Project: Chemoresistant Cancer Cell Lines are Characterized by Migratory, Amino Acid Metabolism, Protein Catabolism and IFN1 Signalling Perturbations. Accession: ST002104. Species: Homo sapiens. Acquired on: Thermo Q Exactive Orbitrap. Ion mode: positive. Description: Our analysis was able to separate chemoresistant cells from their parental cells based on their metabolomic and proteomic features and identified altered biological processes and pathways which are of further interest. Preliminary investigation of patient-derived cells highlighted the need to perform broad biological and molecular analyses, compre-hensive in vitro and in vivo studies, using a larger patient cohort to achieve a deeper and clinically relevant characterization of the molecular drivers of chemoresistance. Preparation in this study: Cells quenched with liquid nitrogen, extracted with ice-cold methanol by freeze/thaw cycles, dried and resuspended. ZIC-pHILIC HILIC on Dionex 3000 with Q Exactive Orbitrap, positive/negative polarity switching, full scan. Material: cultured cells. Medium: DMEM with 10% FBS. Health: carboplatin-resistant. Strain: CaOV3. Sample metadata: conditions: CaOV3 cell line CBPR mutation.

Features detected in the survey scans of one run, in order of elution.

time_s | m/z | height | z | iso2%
806 | 1022.2581 | 9.0e5 | - | -
807 | 128.9346 | 2.1e6 | - | -
807 | 916.2964 | 1.1e6 | - | -
809 | 696.8541 | 1.1e6 | - | -
809 | 98.3106 | 9.2e5 | - | -
810 | 837.8614 | 1.5e6 | - | -
810 | 890.8426 | 1.5e6 | - | -
810 | 1064.8576 | 1.2e6 | - | -
810 | 901.8333 | 8.6e5 | - | -
811 | 105.0425 | 3.8e6 | - | -
811 | 958.8925 | 1.2e6 | - | -
812 | 974.8241 | 1.4e6 | - | -
812 | 722.8783 | 1.1e6 | - | -
812 | 181.0086 | 9.4e5 | - | -
813 | 180.0868 | 1.7e6 | - | -
813 | 790.9289 | 1.6e6 | - | -
813 | 644.9468 | 1.3e6 | - | -
814 | 622.9643 | 3.7e6 | - | -
814 | 560.9643 | 2.3e6 | - | -
814 | 812.9102 | 1.3e6 | - | -
814 | 247.0166 | 1.2e6 | - | -
814 | 963.8341 | 1.2e6 | - | -
814 | 88.9791 | 1.1e6 | - | -
814 | 1148.8402 | 1.0e6 | - | -
814 | 225.0347 | 1.0e6 | - | -
814 | 282.1185 | 4.1e6 | - | -
814 | 309.0170 | 2.1e6 | - | -
814 | 795.8696 | 1.7e6 | - | -
814 | 896.8926 | 1.6e6 | - | -
814 | 806.8613 | 1.4e6 | - | -
814 | 1142.7917 | 1.2e6 | - | -
814 | 1232.8222 | 1.0e6 | - | -
815 | 128.9436 | 2.8e6 | - | -
815 | 728.9283 | 1.5e6 | - | -
815 | 980.8744 | 1.5e6 | - | -
815 | 874.9092 | 1.2e6 | - | -
815 | 1126.8561 | 1.1e6 | - | -
815 | 764.8698 | 1.1e6 | - | -
815 | 236.0728 | 9.0e5 | - | -
815 | 498.9646 | 8.7e5 | - | -
815 | 265.0272 | 8.7e5 | - | -
816 | 304.1003 | 3.6e6 | 1 | -
816 | 128.9369 | 3.2e6 | - | -
816 | 128.9726 | 2.5e6 | - | -
816 | 128.9666 | 2.2e6 | - | -
816 | 848.8508 | 2.0e6 | - | -
816 | 252.1079 | 1.4e6 | - | -
816 | 443.9048 | 1.2e6 | - | -
816 | 1058.8082 | 1.1e6 | - | -
816 | 879.8512 | 1.1e6 | - | -
816 | 144.9620 | 1.0e6 | - | -
816 | 950.7384 | 9.2e5 | - | -
816 | 1042.8757 | 9.0e5 | - | -
816 | 1005.8253 | 8.6e5 | - | -
817 | 154.9469 | 2.9e6 | - | -
817 | 233.1068 | 2.1e6 | - | -
817 | 244.0793 | 1.7e6 | - | -
817 | 235.0806 | 1.7e6 | - | -
817 | 274.0901 | 1.7e6 | - | -
817 | 711.8885 | 1.1e6 | - | -
817 | 86.5365 | 8.9e5 | - | -
818 | 706.9463 | 2.1e6 | - | -
818 | 198.9956 | 9.4e5 | - | -
819 | 128.9698 | 2.9e6 | - | -
819 | 326.0827 | 1.4e6 | - | -
819 | 250.1608 | 1.1e6 | - | -
819 | 753.8795 | 1.0e6 | - | -
819 | 791.7926 | 9.1e5 | - | -
820 | 1016.8167 | 1.1e6 | - | -
820 | 128.9903 | 1.1e6 | - | -
820 | 206.0555 | 8.9e5 | - | -
821 | 932.8338 | 1.4e6 | - | -
822 | 780.8286 | 9.4e5 | - | -
822 | 706.3406 | 9.3e5 | - | -
823 | 88.9784 | 1.2e6 | - | -
823 | 189.0874 | 9.4e5 | - | -
824 | 559.8566 | 8.7e5 | - | -
825 | 664.1165 | 3.9e6 | 1 | -
825 | 686.0978 | 2.6e6 | - | -
825 | 438.0605 | 1.1e6 | - | -
825 | 1137.2455 | 1.1e6 | - | -
825 | 1221.2244 | 9.7e5 | - | -
825 | 332.5621 | 8.9e5 | - | -
826 | 354.0771 | 3.4e6 | - | -
827 | 332.0953 | 4.2e6 | 1 | -
827 | 310.1137 | 1.7e6 | - | -
827 | 970.7752 | 1.1e6 | - | -
828 | 258.0820 | 2.4e6 | - | -
828 | 258.0874 | 2.2e6 | - | -
828 | 342.0665 | 1.9e6 | - | -
828 | 125.0000 | 1.4e6 | - | -
828 | 460.0420 | 1.3e6 | - | -
829 | 666.4252 | 1.3e6 | - | -
829 | 492.0215 | 1.0e6 | - | -
829 | 690.0058 | 9.8e5 | - | -
829 | 803.3899 | 9.0e5 | - | -
830 | 700.0041 | 1.8e6 | - | -
830 | 104.1071 | 1.6e6 | - | -
830 | 708.0795 | 1.5e6 | 3 | -
830 | 783.9843 | 9.1e5 | - | -
831 | 957.7853 | 4.1e6 | - | -
831 | 381.9041 | 2.4e6 | - | -
831 | 470.0390 | 2.1e6 | - | -
831 | 123.0554 | 2.1e6 | - | -
831 | 408.0387 | 1.5e6 | - | -
831 | 770.3123 | 1.3e6 | - | -
831 | 750.4070 | 1.3e6 | - | -
831 | 128.9921 | 1.3e6 | - | -
831 | 616.0212 | 1.2e6 | - | -
831 | 537.1958 | 1.1e6 | - | -
831 | 448.0578 | 9.5e5 | - | -
831 | 696.8169 | 9.0e5 | - | -
831 | 606.0255 | 8.9e5 | - | -
832 | 184.0735 | 2.1e6 | - | -
832 | 386.0566 | 1.5e6 | - | -
832 | 721.9861 | 1.3e6 | - | -
832 | 761.3977 | 1.2e6 | - | -
832 | 532.0397 | 1.2e6 | - | -
832 | 554.0212 | 1.0e6 | - | -
832 | 887.3720 | 9.4e5 | - | -
833 | 466.8879 | 1.0e6 | - | -
833 | 677.4183 | 1.0e6 | - | -
833 | 973.9296 | 9.8e5 | - | -
833 | 805.9665 | 9.4e5 | - | -
833 | 198.9744 | 2.5e6 | - | -
833 | 221.0184 | 2.4e6 | - | -
833 | 1232.2149 | 1.2e6 | - | -
834 | 655.8329 | 1.3e6 | - | -
834 | 665.8213 | 1.1e6 | - | -
834 | 98.3106 | 1.1e6 | - | -
835 | 780.8074 | 1.5e6 | - | -
835 | 1054.7530 | 1.2e6 | - | -
835 | 719.4085 | 9.8e5 | - | -
835 | 624.4341 | 9.3e5 | - | -
836 | 128.9457 | 2.0e6 | - | -
836 | 656.8337 | 9.1e5 | - | -
838 | 227.0504 | 1.9e6 | - | -
838 | 128.9135 | 1.2e6 | - | -
838 | 1159.7269 | 9.5e5 | - | -
838 | 633.3491 | 8.8e5 | - | -
839 | 612.8715 | 1.2e6 | - | -
839 | 318.1299 | 1.1e6 | - | -
839 | 917.7674 | 9.1e5 | - | -
840 | 128.9614 | 3.5e6 | - | -
840 | 760.7931 | 3.3e6 | - | -
840 | 398.8853 | 1.6e6 | - | -
840 | 98.3103 | 1.1e6 | - | -
840 | 86.5366 | 1.1e6 | - | -
840 | 749.8022 | 1.0e6 | - | -
841 | 527.8874 | 3.8e6 | - | -
841 | 319.9037 | 2.2e6 | - | -
841 | 1167.7415 | 1.6e6 | - | -
841 | 991.7640 | 8.8e5 | - | -
842 | 614.8105 | 3.8e6 | - | -
842 | 1242.7074 | 2.8e6 | - | -
842 | 916.2946 | 1.5e6 | - | -
842 | 696.8174 | 1.3e6 | - | -
842 | 314.9031 | 1.3e6 | - | -
842 | 907.7788 | 1.2e6 | - | -
842 | 209.9728 | 9.4e5 | - | -
842 | 1264.6888 | 8.7e5 | - | -
843 | 844.7754 | 1.9e6 | - | -
843 | 634.8529 | 1.5e6 | - | -
843 | 717.3310 | 1.4e6 | - | -
843 | 1137.2412 | 1.3e6 | - | -
843 | 128.9729 | 1.8e6 | - | -
843 | 190.9541 | 1.5e6 | - | -
843 | 241.8812 | 1.4e6 | - | -
843 | 550.8708 | 1.4e6 | - | -
843 | 1180.7050 | 1.3e6 | - | -
844 | 530.8288 | 3.7e6 | - | -
844 | 895.7855 | 3.5e6 | - | -
844 | 695.8510 | 2.8e6 | - | -
844 | 779.8330 | 2.7e6 | - | -
844 | 1127.7258 | 1.4e6 | - | -
844 | 128.9162 | 1.3e6 | - | -
844 | 1095.2499 | 1.3e6 | - | -
844 | 98.3103 | 1.2e6 | - | -
844 | 86.5365 | 1.1e6 | - | -
844 | 896.2865 | 9.5e5 | - | -
844 | 1084.7633 | 9.1e5 | - | -
845 | 128.9636 | 3.5e6 | - | -
845 | 341.8856 | 2.0e6 | - | -
845 | 718.8343 | 1.4e6 | - | -
845 | 543.0409 | 8.7e5 | - | -
846 | 128.9575 | 5.2e6 | - | -
846 | 331.1113 | 4.2e6 | - | -
846 | 1105.7420 | 3.4e6 | - | -
846 | 999.7765 | 3.3e6 | 1 | -
846 | 790.3231 | 1.4e6 | - | -
846 | 579.8663 | 1.4e6 | - | -
846 | 1190.2258 | 1.1e6 | - | -
846 | 1106.2416 | 1.1e6 | - | -
847 | 353.0932 | 3.1e6 | - | -
847 | 528.8886 | 2.4e6 | - | -
847 | 158.1654 | 1.6e6 | - | -
847 | 748.3312 | 1.5e6 | - | -
847 | 487.8694 | 1.5e6 | - | -
847 | 375.0753 | 1.5e6 | - | -
847 | 128.9921 | 1.5e6 | - | -
847 | 382.9049 | 1.4e6 | - | -
847 | 88.9790 | 1.4e6 | - | -
847 | 1222.7205 | 1.4e6 | - | -
847 | 739.8152 | 1.2e6 | - | -
847 | 1263.2178 | 8.9e5 | - | -
848 | 1032.7634 | 2.1e6 | - | -
848 | 720.7743 | 1.5e6 | - | -
848 | 1138.7420 | 1.4e6 | - | -
848 | 202.0689 | 1.2e6 | - | -
848 | 243.8795 | 1.2e6 | - | -
848 | 938.7778 | 9.7e5 | - | -
849 | 1178.7344 | 2.8e6 | - | -
849 | 1262.7168 | 1.7e6 | - | -
849 | 927.2877 | 1.6e6 | - | -
849 | 170.9504 | 1.2e6 | - | -
849 | 832.8152 | 1.1e6 | - | -
849 | 447.8502 | 1.0e6 | - | -
850 | 789.8212 | 5.6e6 | 1 | -
850 | 1010.7682 | 5.0e6 | - | -
850 | 486.8385 | 4.3e6 | - | -
850 | 636.7919 | 2.8e6 | - | -
850 | 549.8693 | 2.6e6 | - | -
850 | 948.7747 | 2.3e6 | - | -
850 | 864.7849 | 2.1e6 | - | -
850 | 696.8559 | 1.6e6 | - | -
850 | 885.2953 | 1.5e6 | - | -
850 | 86.5362 | 1.2e6 | - | -
850 | 1042.2701 | 1.1e6 | - | -
850 | 381.8793 | 1.1e6 | - | -
851 | 990.7594 | 4.2e6 | - | -
851 | 1021.7602 | 3.2e6 | 1 | -
851 | 1147.7336 | 2.9e6 | - | -
851 | 1053.7628 | 2.4e6 | - | -
851 | 843.3046 | 1.9e6 | - | -
851 | 1209.7333 | 1.7e6 | - | -
851 | 938.2780 | 1.5e6 | - | -
851 | 823.7974 | 1.2e6 | - | -
851 | 98.3107 | 1.2e6 | - | -
851 | 958.2857 | 1.1e6 | - | -
851 | 413.8607 | 1.1e6 | - | -
851 | 126.3051 | 8.7e5 | - | -
852 | 663.8478 | 4.4e6 | - | -
852 | 727.8213 | 4.1e6 | - | -
852 | 1198.7441 | 3.7e6 | 1 | -
852 | 128.9354 | 3.5e6 | - | -
852 | 1221.7274 | 2.5e6 | - | -
852 | 275.9139 | 1.9e6 | - | -
852 | 1011.2681 | 1.6e6 | - | -
852 | 969.2776 | 1.6e6 | - | -
852 | 832.3141 | 1.6e6 | - | -
852 | 88.9789 | 1.4e6 | - | -
852 | 874.3041 | 1.3e6 | - | -
852 | 728.3225 | 1.1e6 | - | -
852 | 854.2954 | 1.1e6 | - | -
853 | 705.8388 | 5.4e6 | - | -
853 | 915.7951 | 4.3e6 | - | -
853 | 811.8036 | 3.9e6 | - | -
853 | 130.9579 | 3.2e6 | - | -
853 | 1012.7397 | 1.6e6 | - | -
853 | 282.1199 | 1.6e6 | - | -
853 | 1043.7406 | 1.1e6 | - | -
853 | 1148.2330 | 9.1e5 | - | -
853 | 107.6420 | 8.9e5 | - | -
853 | 1094.7510 | 4.3e6 | 1 | -
853 | 979.7675 | 4.1e6 | - | -
853 | 1063.7511 | 3.2e6 | - | -
853 | 621.8563 | 3.1e6 | - | -
853 | 937.7775 | 3.1e6 | - | -
853 | 1189.7258 | 2.8e6 | - | -
853 | 1231.7174 | 2.3e6 | - | -
853 | 1115.7619 | 2.1e6 | - | -
853 | 320.9047 | 1.3e6 | - | -
853 | 706.3405 | 1.2e6 | - | -
853 | 1251.7233 | 1.1e6 | - | -
853 | 274.8975 | 1.1e6 | - | -
853 | 168.9314 | 8.8e5 | - | -
854 | 1074.7417 | 4.2e6 | - | -
854 | 1041.7691 | 2.8e6 | - | -
854 | 1137.7450 | 2.8e6 | - | -
854 | 1116.7436 | 2.6e6 | - | -
854 | 1083.7586 | 2.2e6 | - | -
854 | 1096.7231 | 1.6e6 | - | -
854 | 833.7861 | 1.4e6 | - | -
854 | 1200.7208 | 1.4e6 | - | -
854 | 86.5364 | 1.2e6 | - | -
854 | 1221.2256 | 1.2e6 | - | -
854 | 1022.2597 | 1.1e6 | - | -
854 | 342.8866 | 1.1e6 | - | -
855 | 633.8505 | 2.7e6 | - | -
855 | 928.7582 | 2.5e6 | - | -
855 | 1125.7520 | 2.4e6 | - | -
855 | 863.8149 | 2.0e6 | - | -
855 | 759.3223 | 1.5e6 | 2 | -
855 | 1273.7054 | 1.3e6 | - | -
855 | 696.8164 | 1.3e6 | - | -
855 | 812.3038 | 1.2e6 | - | -
855 | 1169.7138 | 1.1e6 | - | -
855 | 415.2236 | 9.8e5 | - | -
855 | 764.7385 | 9.6e5 | - | -
855 | 1118.7061 | 9.2e5 | - | -
855 | 916.7975 | 8.8e5 | - | -
856 | 674.8383 | 5.5e6 | - | -
856 | 769.8113 | 4.1e6 | - | -
856 | 1158.7247 | 4.1e6 | - | -
856 | 853.7936 | 3.8e6 | 1 | -
856 | 685.8291 | 2.7e6 | - | -
856 | 969.7794 | 2.6e6 | - | -
856 | 590.8568 | 2.2e6 | - | -
856 | 658.7742 | 1.9e6 | - | -
856 | 601.8478 | 1.9e6 | - | -
856 | 780.8039 | 1.6e6 | - | -
856 | 804.7563 | 1.4e6 | - | -
856 | 1053.2604 | 1.4e6 | - | -
856 | 706.8414 | 1.3e6 | - | -
856 | 791.7930 | 1.0e6 | - | -
856 | 874.8050 | 1.0e6 | - | -
856 | 748.8310 | 8.7e5 | - | -
857 | 297.9217 | 2.2e6 | - | -
857 | 1031.7801 | 2.1e6 | - | -
857 | 801.3135 | 2.0e6 | - | -
857 | 927.7877 | 1.3e6 | - | -
857 | 675.3402 | 1.2e6 | - | -
857 | 132.0915 | 9.3e5 | - | -
858 | 722.8776 | 1.1e6 | - | -
858 | 1011.7684 | 8.6e5 | - | -
859 | 208.9386 | 5.1e6 | - | -
859 | 698.7939 | 4.0e6 | - | -
859 | 643.8384 | 2.3e6 | - | -
859 | 974.8277 | 1.6e6 | - | -
859 | 1179.2341 | 1.4e6 | - | -
859 | 276.9148 | 1.3e6 | - | -
859 | 236.9221 | 1.2e6 | - | -
859 | 1000.2777 | 1.1e6 | - | -
859 | 970.7737 | 8.7e5 | - | -
860 | 782.7745 | 2.5e6 | - | -
860 | 848.8514 | 1.4e6 | - | -
860 | 104.0084 | 1.0e6 | - | -
860 | 340.8631 | 8.7e5 | - | -
860 | 817.8513 | 8.6e5 | - | -
861 | 806.8606 | 1.6e6 | - | -
861 | 963.8338 | 1.0e6 | - | -
861 | 1142.7893 | 9.7e5 | - | -
861 | 349.9561 | 8.9e5 | - | -
862 | 132.0655 | 1.8e6 | - | -
862 | 325.9561 | 1.4e6 | - | -
862 | 764.8704 | 1.1e6 | - | -
862 | 921.8439 | 1.1e6 | - | -
862 | 696.8518 | 1.1e6 | - | -
862 | 387.9695 | 1.1e6 | - | -
862 | 1058.8080 | 9.3e5 | - | -
862 | 753.8784 | 1.7e6 | - | -
862 | 573.9710 | 1.7e6 | - | -
862 | 741.9342 | 1.4e6 | - | -
862 | 879.8506 | 1.2e6 | - | -
862 | 932.8364 | 1.1e6 | - | -
862 | 365.9876 | 1.0e6 | - | -
862 | 734.8202 | 1.0e6 | - | -
862 | 890.8431 | 1.0e6 | - | -
862 | 1153.7806 | 9.8e5 | - | -
862 | 1196.6968 | 9.7e5 | - | -
863 | 829.7900 | 1.4e6 | - | -
863 | 1064.8569 | 1.4e6 | - | -
863 | 837.8601 | 1.2e6 | - | -
863 | 511.9706 | 1.1e6 | - | -
863 | 787.7998 | 1.0e6 | - | -
863 | 657.9527 | 1.0e6 | - | -
863 | 1112.7164 | 9.9e5 | - | -
864 | 216.0334 | 4.8e6 | - | -
864 | 128.9437 | 3.3e6 | - | -
864 | 147.9982 | 1.8e6 | - | -
864 | 344.0055 | 1.5e6 | - | -
864 | 321.9977 | 1.5e6 | - | -
864 | 860.7745 | 1.4e6 | - | -
864 | 427.9882 | 1.4e6 | - | -
864 | 498.9640 | 1.4e6 | - | -
864 | 595.9523 | 1.3e6 | - | -
864 | 795.8699 | 1.3e6 | - | -
864 | 740.8725 | 1.2e6 | - | -
864 | 1148.8380 | 1.2e6 | - | -
864 | 796.7700 | 1.0e6 | - | -
864 | 871.7804 | 9.4e5 | - | -
865 | 282.0051 | 3.1e6 | - | -
865 | 896.8918 | 2.2e6 | - | -
865 | 942.7534 | 2.0e6 | - | -
865 | 1194.7026 | 2.0e6 | - | -
865 | 874.9100 | 1.8e6 | - | -
865 | 790.9291 | 1.7e6 | - | -
865 | 745.8089 | 1.2e6 | - | -
865 | 880.7500 | 1.0e6 | - | -
865 | 750.9100 | 9.1e5 | - | -
865 | 1232.8228 | 8.7e5 | - | -
866 | 752.8061 | 4.0e6 | - | -
866 | 836.7876 | 3.8e6 | - | -
866 | 1004.7525 | 3.6e6 | - | -
866 | 438.8333 | 3.4e6 | - | -
866 | 1088.7339 | 3.1e6 | - | -
866 | 504.8046 | 2.8e6 | - | -
866 | 980.8747 | 2.5e6 | - | -
866 | 285.1284 | 2.1e6 | - | -
866 | 235.9219 | 1.9e6 | - | -
